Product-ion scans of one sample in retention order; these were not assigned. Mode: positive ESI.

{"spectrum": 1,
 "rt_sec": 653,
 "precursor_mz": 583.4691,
 "ms2": [[264.2561,2],[266.2682,2],[282.2642,2],[303.2180,8],[325.2032,6],[327.2193,66],[328.2223,17],[329.2318,3],[566.5515,2],[581.4514,29],[583.4686,100]]}

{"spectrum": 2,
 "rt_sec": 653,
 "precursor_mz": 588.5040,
 "ms2": [[112.0819,5],[119.0586,1],[145.0785,1],[161.1088,2],[283.2693,2],[285.2047,3],[301.2838,2],[303.2182,29],[304.2202,5],[328.2241,4],[329.2306,5],[330.2403,2],[330.2656,3],[331.2645,1],[567.5561,2],[585.4789,23],[586.5030,10],[588.5027,100]]}

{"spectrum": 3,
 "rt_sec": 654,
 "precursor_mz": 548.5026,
 "ms2": [[81.0346,42],[109.0716,46],[119.0587,54],[121.0730,83],[123.0881,63],[135.0885,74],[147.0933,99],[159.0939,68],[161.1106,29],[165.1054,40],[173.1109,62],[177.1411,38],[197.1165,31],[229.1780,100],[262.2378,68],[290.2722,39],[545.3318,46],[545.4045,83],[545.4583,45],[546.4038,37],[546.4531,75],[546.5224,68]]}

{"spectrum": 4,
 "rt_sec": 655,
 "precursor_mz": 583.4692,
 "ms2": [[175.1259,2],[303.2208,3],[325.2024,15],[327.2188,67],[328.2226,14],[329.2319,6],[581.4530,42],[583.4691,100]]}

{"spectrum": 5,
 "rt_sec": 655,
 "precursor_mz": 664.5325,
 "ms2": [[136.0469,2],[344.2834,13],[345.2878,3],[346.2987,3],[347.3048,1],[408.2847,33],[409.2887,9],[410.2843,2],[422.2970,1],[600.5323,32],[601.5349,15],[602.5433,3],[661.5027,1],[661.5571,1],[662.5172,2],[664.5323,100]]}

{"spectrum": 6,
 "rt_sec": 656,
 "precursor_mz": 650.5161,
 "ms2": [[137.0546,2],[330.2666,13],[331.2683,2],[332.2807,5],[348.2803,1],[394.2681,28],[395.2719,7],[396.2687,2],[586.5169,38],[587.5200,15],[588.5231,3],[650.5159,100]]}

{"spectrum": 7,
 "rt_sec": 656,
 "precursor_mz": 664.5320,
 "ms2": [[123.0366,2],[136.0470,3],[206.1307,1],[344.2835,14],[345.2865,5],[346.2995,2],[358.2981,1],[408.2840,32],[409.2876,9],[410.2844,3],[411.2823,1],[422.2994,3],[423.3003,1],[600.5324,31],[601.5361,14],[602.5382,3],[661.4974,1],[662.5066,2],[664.5317,100]]}

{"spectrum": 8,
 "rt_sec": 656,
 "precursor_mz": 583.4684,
 "ms2": [[121.0724,2],[159.0922,3],[175.1272,3],[199.1338,2],[266.2681,3],[282.2678,3],[284.2411,2],[303.2197,3],[308.2822,2],[325.2031,19],[326.2046,6],[327.2191,52],[328.2219,10],[329.2339,19],[330.2361,3],[580.4415,3],[580.4921,2],[581.2758,3],[581.4544,63],[583.4681,100]]}

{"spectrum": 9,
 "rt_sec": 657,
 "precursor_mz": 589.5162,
 "ms2": [[95.0536,3],[111.0859,2],[112.0823,9],[119.0574,3],[145.0725,2],[165.0679,9],[208.0834,3],[215.1594,2],[238.2045,3],[271.2299,4],[301.2021,5],[303.2170,12],[304.2179,4],[316.1943,2],[329.2336,8],[330.2397,8],[331.2381,3],[334.2639,3],[335.2392,3],[586.4865,23],[587.4989,68],[589.5168,100]]}

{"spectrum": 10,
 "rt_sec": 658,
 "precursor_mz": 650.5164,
 "ms2": [[113.0302,1],[137.0547,2],[330.2675,13],[331.2705,3],[332.2819,5],[348.2775,2],[394.2677,30],[395.2712,8],[396.2668,2],[586.5166,39],[587.5199,18],[588.5241,3],[650.5160,100]]}

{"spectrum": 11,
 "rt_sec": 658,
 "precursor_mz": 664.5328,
 "ms2": [[136.0473,2],[206.1322,2],[276.2188,1],[279.1083,1],[344.2834,9],[345.2846,2],[346.2979,2],[358.3014,5],[359.3049,1],[408.2844,27],[409.2881,7],[410.2721,2],[411.2802,1],[422.3008,11],[423.3025,3],[495.2618,2],[600.5336,32],[601.5358,14],[602.5368,4],[661.4919,3],[662.5015,2],[664.5315,100]]}

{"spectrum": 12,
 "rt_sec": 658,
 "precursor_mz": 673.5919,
 "ms2": [[290.2731,3],[308.2832,100],[309.2884,20],[310.2897,3],[352.3129,3],[354.2749,5],[372.2852,46],[373.2891,15],[416.2257,25],[417.2273,4],[418.2233,6],[420.2889,5],[564.5331,8],[565.5390,4],[612.5315,6],[670.5453,4],[671.5372,5]]}

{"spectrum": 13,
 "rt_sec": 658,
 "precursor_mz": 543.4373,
 "ms2": [[105.0398,1],[121.0730,2],[145.0765,1],[147.0934,1],[159.0924,3],[161.1097,2],[173.1093,4],[199.1290,1],[211.1305,2],[213.1455,2],[256.2490,1],[267.1964,6],[268.1999,2],[285.2083,27],[286.2119,5],[287.1859,11],[288.1940,2],[540.4519,2],[541.4438,2],[543.4371,100]]}

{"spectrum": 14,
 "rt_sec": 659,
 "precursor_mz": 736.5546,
 "ms2": [[374.2912,2],[416.3085,16],[417.3093,4],[449.2615,49],[450.2643,18],[451.2676,4],[480.3088,27],[481.3147,8],[481.3578,3],[482.3096,2],[614.5553,3],[630.5457,2],[672.5563,26],[673.5560,12],[674.5583,3],[733.5537,3],[734.5460,3],[736.5546,100]]}

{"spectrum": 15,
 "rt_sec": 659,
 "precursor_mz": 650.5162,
 "ms2": [[137.0550,2],[330.2661,15],[331.2704,3],[332.2827,5],[348.2778,2],[394.2681,33],[395.2723,8],[396.2708,3],[586.5155,44],[587.5192,18],[588.5231,4],[635.4971,1],[650.5157,100]]}

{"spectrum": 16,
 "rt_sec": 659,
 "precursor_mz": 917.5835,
 "ms2": [[503.2416,9],[504.2443,4],[521.2520,5],[552.2731,12],[553.2745,4],[565.2442,14],[579.2593,41],[580.2629,19],[581.2683,5],[606.2465,8],[607.2531,25],[608.2565,13],[639.2821,75],[640.2841,29],[641.2912,8],[799.5558,8],[800.5631,4],[858.5707,4],[885.5570,45],[886.5602,29],[887.5610,7],[917.5832,100]]}

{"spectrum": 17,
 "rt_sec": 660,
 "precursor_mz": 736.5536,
 "ms2": [[74.0605,2],[358.3000,1],[416.3079,14],[417.3089,3],[418.3205,2],[449.2598,6],[450.2644,2],[480.3075,23],[481.3112,6],[482.3070,2],[614.5496,3],[615.5510,2],[630.5425,2],[631.5430,1],[672.5546,24],[673.5586,14],[674.5643,3],[736.5544,100]]}

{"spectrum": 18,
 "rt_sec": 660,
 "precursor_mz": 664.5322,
 "ms2": [[344.2843,6],[346.2617,23],[347.2665,6],[358.2997,10],[408.2863,17],[410.2646,45],[411.2690,10],[422.2993,24],[423.3055,9],[439.1974,14],[495.2630,59],[496.2662,19],[551.3260,38],[552.3325,14],[600.5339,27],[601.5352,14],[602.5133,47],[603.5170,14],[607.3868,18],[608.3914,6],[662.5240,6],[664.5311,100]]}

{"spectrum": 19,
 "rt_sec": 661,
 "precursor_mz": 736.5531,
 "ms2": [[74.0600,1],[358.2985,1],[416.3073,15],[417.3119,5],[418.3208,2],[480.3074,24],[481.3107,7],[482.3105,2],[614.5456,3],[615.5510,2],[630.5431,2],[631.5435,1],[672.5544,26],[673.5583,13],[674.5607,3],[721.5287,1],[736.5532,100]]}

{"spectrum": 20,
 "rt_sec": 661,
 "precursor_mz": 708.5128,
 "ms2": [[439.1984,15],[440.2027,5],[495.2629,84],[496.2667,29],[497.2677,5],[551.3264,100],[552.3302,41],[553.3329,7],[607.3905,96],[608.3926,45],[609.3969,10],[663.4541,84],[664.4577,40],[665.4622,9],[708.5146,4]]}

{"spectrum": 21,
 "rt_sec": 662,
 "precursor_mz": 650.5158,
 "ms2": [[84.9954,2],[109.0705,2],[203.1612,2],[283.2344,2],[330.2679,15],[331.2679,2],[332.2803,5],[348.2819,3],[349.2802,2],[391.2859,2],[394.2686,29],[395.2726,6],[397.2310,9],[408.2816,3],[563.4464,2],[586.5143,43],[587.5171,18],[588.5148,3],[647.4299,3],[647.5325,5],[648.5209,3],[650.5155,100]]}

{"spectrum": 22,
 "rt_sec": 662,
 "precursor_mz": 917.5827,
 "ms2": [[254.2322,21],[503.2423,10],[551.2592,10],[552.2729,10],[565.2416,23],[579.2599,27],[580.2664,34],[581.2626,8],[591.2715,15],[599.2545,13],[606.2407,13],[607.2557,30],[608.2618,13],[639.2848,63],[640.2827,41],[641.2900,11],[643.2801,14],[644.2924,11],[885.5566,32],[886.5541,24],[914.6595,8],[917.5817,100]]}

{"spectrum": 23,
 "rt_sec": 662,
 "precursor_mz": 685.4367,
 "ms2": [[324.2805,1],[685.4370,100]]}

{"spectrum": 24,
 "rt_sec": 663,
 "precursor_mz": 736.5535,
 "ms2": [[358.2996,2],[416.3077,16],[417.3115,4],[418.3206,3],[480.3078,24],[481.3109,8],[482.3095,2],[614.5485,3],[615.5508,1],[630.5450,2],[631.5462,1],[672.5550,27],[673.5591,13],[674.5628,3],[736.5541,100]]}

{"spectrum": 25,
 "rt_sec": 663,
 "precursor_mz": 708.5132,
 "ms2": [[439.1989,15],[440.2040,5],[495.2625,88],[496.2660,26],[497.2705,6],[551.3273,100],[552.3295,38],[553.3309,6],[607.3906,96],[608.3938,41],[609.3987,8],[663.4533,70],[664.4564,39],[665.4609,7],[708.5195,3]]}

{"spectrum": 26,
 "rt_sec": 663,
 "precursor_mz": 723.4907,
 "ms2": [[439.1978,5],[495.2642,24],[496.2667,6],[551.3276,23],[552.3307,9],[607.3911,20],[608.3942,9],[663.4545,12],[664.4590,6],[685.4374,100],[686.4394,34],[687.4411,5]]}

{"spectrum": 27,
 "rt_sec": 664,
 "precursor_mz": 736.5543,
 "ms2": [[358.2990,2],[374.2946,1],[416.3073,20],[417.3119,6],[418.3208,2],[480.3082,28],[481.3116,8],[482.3110,2],[614.5483,4],[615.5522,2],[630.5433,2],[631.5486,1],[672.5551,28],[673.5580,13],[674.5599,3],[721.5300,1],[736.5544,100]]}

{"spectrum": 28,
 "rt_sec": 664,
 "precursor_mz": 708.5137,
 "ms2": [[439.1983,15],[440.1993,4],[451.3128,6],[495.2618,90],[496.2670,25],[497.2707,6],[551.3264,100],[552.3326,45],[553.3336,8],[607.3900,87],[608.3947,44],[609.3989,6],[639.4870,5],[640.5011,3],[663.4524,61],[664.4595,28],[665.4643,9],[705.5228,4]]}

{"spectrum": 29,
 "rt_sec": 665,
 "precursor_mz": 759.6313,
 "ms2": [[101.0398,15],[108.0176,24],[134.0005,11],[323.2830,9],[334.3003,42],[335.3006,12],[352.3109,15],[376.3137,10],[377.2204,6],[394.3246,67],[395.3272,15],[398.3034,18],[416.3119,38],[417.3114,7],[440.3147,45],[441.3195,12],[442.3107,5],[458.3256,100],[459.3270,26],[460.3221,8],[756.5939,10],[757.5991,11]]}

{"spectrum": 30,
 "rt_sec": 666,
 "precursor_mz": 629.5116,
 "ms2": [[84.9946,1],[133.0757,1],[285.2060,2],[307.1917,1],[308.2804,1],[311.2122,1],[345.2310,9],[346.2365,2],[347.2448,1],[371.2471,1],[373.2011,1],[419.3096,1],[563.4410,3],[564.4520,1],[565.4642,1],[569.4888,12],[570.4936,6],[571.4995,1],[626.5352,5],[627.4522,1],[627.4993,4],[629.5106,100]]}

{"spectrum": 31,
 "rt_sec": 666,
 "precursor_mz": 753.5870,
 "ms2": [[97.0697,1],[135.0913,1],[203.1618,2],[269.2110,1],[294.3009,1],[307.2904,1],[337.2569,1],[361.2642,7],[362.2688,2],[392.2816,2],[428.3677,1],[431.2518,2],[469.3108,12],[470.3114,3],[497.3417,18],[498.3483,6],[499.3416,1],[611.5422,1],[621.5474,3],[622.5472,1],[751.5964,2],[753.5881,100]]}

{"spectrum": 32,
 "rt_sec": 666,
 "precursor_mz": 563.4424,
 "ms2": [[121.0733,3],[133.0740,3],[145.0748,3],[147.0919,4],[159.0931,3],[169.0801,3],[185.1126,2],[264.2192,6],[276.2528,2],[305.1985,3],[307.1902,14],[308.1952,3],[309.2068,6],[310.2995,3],[335.2467,3],[520.4692,2],[559.5163,2],[560.5192,53],[561.4086,4],[561.4495,8],[561.5213,12],[563.4429,100]]}

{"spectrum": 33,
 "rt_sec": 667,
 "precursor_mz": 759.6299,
 "ms2": [[101.0392,11],[108.0179,13],[134.0001,12],[150.0346,8],[184.0543,8],[334.3001,54],[335.3004,21],[352.3162,11],[376.3151,16],[377.2214,17],[394.3253,67],[395.3292,15],[398.3014,23],[416.3134,41],[432.2554,10],[440.3162,47],[441.3162,14],[458.3246,100],[459.3301,31],[460.3212,12],[756.5914,21],[757.5978,24]]}

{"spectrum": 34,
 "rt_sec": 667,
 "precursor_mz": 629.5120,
 "ms2": [[84.9937,1],[285.2084,2],[311.2100,1],[343.2136,1],[345.2306,12],[346.2360,2],[563.4448,2],[565.4515,1],[567.4740,1],[569.4907,14],[570.4941,6],[571.4965,1],[626.5336,4],[627.4961,6],[629.5120,100]]}

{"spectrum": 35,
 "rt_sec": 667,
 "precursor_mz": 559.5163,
 "ms2": [[145.0744,1],[302.2721,1],[305.1941,1],[307.1924,1],[557.4491,1],[559.5161,100]]}

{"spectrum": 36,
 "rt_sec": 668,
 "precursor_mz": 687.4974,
 "ms2": [[431.2500,100],[432.2534,29],[433.2549,4],[685.4373,39]]}

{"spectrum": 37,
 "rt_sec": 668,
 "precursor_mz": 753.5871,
 "ms2": [[133.0738,3],[307.2909,5],[361.2649,20],[362.2670,8],[363.2704,2],[392.2835,4],[428.3670,2],[431.2500,30],[432.2516,9],[469.3107,14],[470.3127,6],[496.2941,2],[497.3432,17],[498.3485,3],[499.3427,4],[611.5401,3],[621.5431,2],[688.4975,2],[750.5580,3],[751.5810,4],[751.6255,3],[753.5875,100]]}

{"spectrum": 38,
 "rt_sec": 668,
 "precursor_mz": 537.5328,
 "ms2": [[281.2819,16],[282.2660,100],[283.2691,21],[299.2932,16]]}

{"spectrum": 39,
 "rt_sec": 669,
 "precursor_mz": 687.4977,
 "ms2": [[431.2495,100],[432.2530,31],[433.2564,4],[685.4366,28]]}

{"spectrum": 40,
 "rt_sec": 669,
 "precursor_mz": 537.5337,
 "ms2": [[281.2827,12],[282.2658,100],[283.2692,20],[299.2933,17],[300.2959,4],[537.5282,4]]}

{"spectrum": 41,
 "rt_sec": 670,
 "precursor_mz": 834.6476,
 "ms2": [[834.6465,100]]}

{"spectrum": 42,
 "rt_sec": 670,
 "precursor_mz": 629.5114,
 "ms2": [[84.9952,13],[107.0546,4],[109.0700,7],[111.0472,4],[135.0906,7],[297.1935,5],[311.2104,8],[312.2086,4],[321.3160,4],[343.2173,11],[345.2372,8],[346.2331,4],[373.2621,5],[375.2113,5],[565.4484,6],[568.4799,7],[569.4864,11],[570.4849,5],[626.5350,67],[627.3254,6],[627.5007,65],[629.5118,100]]}

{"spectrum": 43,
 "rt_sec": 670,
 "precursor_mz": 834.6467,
 "ms2": [[834.6462,100]]}

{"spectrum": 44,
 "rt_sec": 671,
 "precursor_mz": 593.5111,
 "ms2": [[112.0836,2],[309.3120,4],[310.2997,18],[311.2998,3],[327.2191,2],[327.3265,4],[337.2033,2],[337.2614,52],[338.2649,15],[339.2664,2],[341.2371,7],[590.4741,3],[590.5225,3],[591.3990,2],[591.4402,2],[591.5131,4],[593.5103,100]]}

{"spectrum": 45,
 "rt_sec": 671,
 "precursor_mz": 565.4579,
 "ms2": [[109.0703,3],[121.0718,3],[145.0758,2],[147.0897,2],[264.2174,6],[265.2230,2],[279.2163,3],[282.2664,2],[307.1874,6],[309.2083,11],[309.2788,3],[310.2061,2],[311.1870,13],[311.2231,4],[312.1906,2],[335.2471,6],[336.2465,2],[507.4124,5],[508.4151,2],[520.4649,3],[563.4451,37],[565.4575,100]]}

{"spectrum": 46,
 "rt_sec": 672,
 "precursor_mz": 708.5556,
 "ms2": [[374.2918,19],[383.2474,10],[399.2450,28],[400.2437,6],[438.2987,26],[439.1945,5],[439.2977,11],[453.3250,5],[495.2656,23],[496.2675,9],[551.3273,27],[552.3307,14],[607.3902,26],[608.3948,10],[644.5598,23],[645.5601,13],[663.4561,18],[664.4587,9],[705.5842,4],[706.4800,5],[706.5759,7],[708.5570,100]]}

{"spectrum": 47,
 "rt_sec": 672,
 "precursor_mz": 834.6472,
 "ms2": [[834.6474,100]]}

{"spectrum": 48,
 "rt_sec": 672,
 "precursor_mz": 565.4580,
 "ms2": [[93.0351,1],[105.0375,1],[130.0594,2],[133.0759,2],[135.0896,2],[147.0897,2],[264.2156,4],[282.2633,1],[307.1932,3],[309.2073,10],[309.2872,1],[310.2128,2],[311.1872,8],[312.1878,2],[335.2473,3],[507.4112,3],[508.4193,2],[520.4708,1],[563.2944,2],[563.3802,2],[563.4409,19],[565.4565,100]]}

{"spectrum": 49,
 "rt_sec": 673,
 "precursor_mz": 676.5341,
 "ms2": [[137.0675,1],[148.0489,6],[179.1216,1],[266.1554,3],[267.1588,1],[308.2804,3],[356.2841,18],[357.2881,5],[359.2992,2],[381.3416,2],[385.3404,2],[419.3070,2],[420.2848,32],[421.2893,8],[424.2796,1],[612.5319,33],[613.5349,19],[614.5446,4],[673.3695,1],[673.5446,6],[674.5457,10],[676.5333,100]]}

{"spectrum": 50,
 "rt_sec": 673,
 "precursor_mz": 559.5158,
 "ms2": [[101.0406,2],[107.0557,2],[119.0584,2],[121.0718,2],[123.0132,3],[153.0653,2],[159.0928,1],[163.1288,1],[173.1117,3],[179.0846,1],[181.0650,2],[197.0502,1],[301.1995,3],[302.2738,5],[303.2723,4],[304.2922,1],[307.1895,2],[556.4286,1],[556.4821,1],[556.5287,2],[557.4536,11],[559.5159,100]]}

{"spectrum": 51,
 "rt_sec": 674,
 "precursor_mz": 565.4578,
 "ms2": [[95.0527,2],[119.0567,2],[123.0130,1],[123.0888,1],[133.0742,1],[147.0902,2],[149.0701,1],[159.0929,1],[161.1070,1],[264.2161,4],[264.2575,1],[267.2538,1],[307.1885,2],[309.2059,9],[309.2789,2],[310.2066,2],[311.2229,6],[335.2453,2],[562.4252,1],[563.3663,3],[563.4457,12],[565.4581,100]]}

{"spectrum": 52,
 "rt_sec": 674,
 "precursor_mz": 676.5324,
 "ms2": [[115.0587,3],[134.0310,2],[148.0474,7],[149.1069,2],[266.1600,6],[307.1441,2],[356.2829,11],[358.2962,3],[419.3192,3],[420.2840,30],[421.2888,8],[422.2798,2],[606.5401,2],[612.5308,32],[613.5391,14],[614.5309,4],[616.5319,4],[673.3997,3],[673.5318,8],[674.4882,2],[674.5486,15],[676.5312,100]]}

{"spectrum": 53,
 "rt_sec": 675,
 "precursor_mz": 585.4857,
 "ms2": [[107.0556,1],[121.0733,1],[131.0580,1],[149.1079,1],[159.0905,1],[161.1084,2],[169.0793,1],[185.1099,2],[187.1256,1],[199.1285,1],[267.1961,2],[269.2143,2],[282.2636,4],[326.2338,2],[327.2177,2],[329.2353,17],[330.2356,5],[331.2523,12],[332.2529,3],[582.4631,3],[583.4703,10],[585.4844,100]]}

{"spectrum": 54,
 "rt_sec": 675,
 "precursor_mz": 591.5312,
 "ms2": [[112.0809,2],[253.1804,1],[310.2992,3],[331.2463,1],[332.2560,2],[335.1864,4],[335.2816,28],[336.1900,1],[336.2871,6],[337.2003,1],[337.2613,8],[338.2691,1],[588.5057,8],[589.4050,1],[589.4836,5],[591.5310,100]]}

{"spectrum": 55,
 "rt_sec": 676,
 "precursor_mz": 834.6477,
 "ms2": [[224.1819,1],[226.9346,1],[405.3383,1],[831.5936,1],[832.5869,1],[834.6481,100]]}

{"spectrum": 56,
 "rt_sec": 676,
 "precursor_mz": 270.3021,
 "ms2": [[93.0366,3],[97.0694,4],[102.0959,2],[105.0385,4],[107.0549,2],[114.0974,3],[158.1706,2],[184.1887,5],[186.2004,29],[226.2361,20],[230.1322,2],[254.2361,3],[268.2479,4],[270.3017,100]]}

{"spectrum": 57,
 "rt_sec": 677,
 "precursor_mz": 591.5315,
 "ms2": [[112.0824,1],[133.0741,1],[147.0914,1],[253.1797,1],[310.2975,1],[332.2566,2],[335.1889,5],[335.2832,32],[336.1926,1],[336.2850,6],[337.1996,2],[337.2604,5],[338.2657,1],[588.5060,4],[589.4021,1],[589.4876,3],[591.5308,100]]}

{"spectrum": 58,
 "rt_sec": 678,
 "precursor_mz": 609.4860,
 "ms2": [[323.1882,10],[324.1903,4],[325.2028,100],[326.2050,27],[327.2114,4],[353.2380,12],[354.2460,4],[545.4891,10],[606.5258,5],[607.4731,8],[609.4848,84]]}

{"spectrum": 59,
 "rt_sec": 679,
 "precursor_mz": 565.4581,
 "ms2": [[93.0380,2],[107.0554,2],[109.0703,2],[121.0723,2],[123.0897,1],[133.0751,2],[135.0902,2],[147.0915,2],[157.0773,2],[175.1260,1],[213.1442,2],[264.2176,4],[264.2547,8],[265.2582,2],[282.2675,2],[307.1920,8],[308.1978,2],[309.2082,17],[309.2813,3],[310.2103,5],[563.4418,24],[565.4574,100]]}

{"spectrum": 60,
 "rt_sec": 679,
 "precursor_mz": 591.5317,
 "ms2": [[112.0827,7],[121.0750,5],[131.0593,5],[253.1771,3],[254.1875,3],[310.2973,6],[333.1936,3],[335.1878,31],[335.2479,4],[335.2822,27],[336.1932,8],[336.2883,7],[337.1955,5],[337.2613,21],[338.2035,3],[588.4500,7],[588.5042,17],[588.5413,17],[589.2513,3],[589.3602,6],[589.4785,21],[591.5317,100]]}

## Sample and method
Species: Sarcophyton glaucum
Acquired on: maXis
Setting: Short Drop-Off
Extract: dichloromethane-methanol (1:1)
Strain: S. glaucum clade F
Material: soft coral crude extract
Latitude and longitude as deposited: 7.27 N, 134.53 E
Method: C18 reverse phase, ESI positive, maXis
Project: Sarcophyton coral samples from Palau
Keywords: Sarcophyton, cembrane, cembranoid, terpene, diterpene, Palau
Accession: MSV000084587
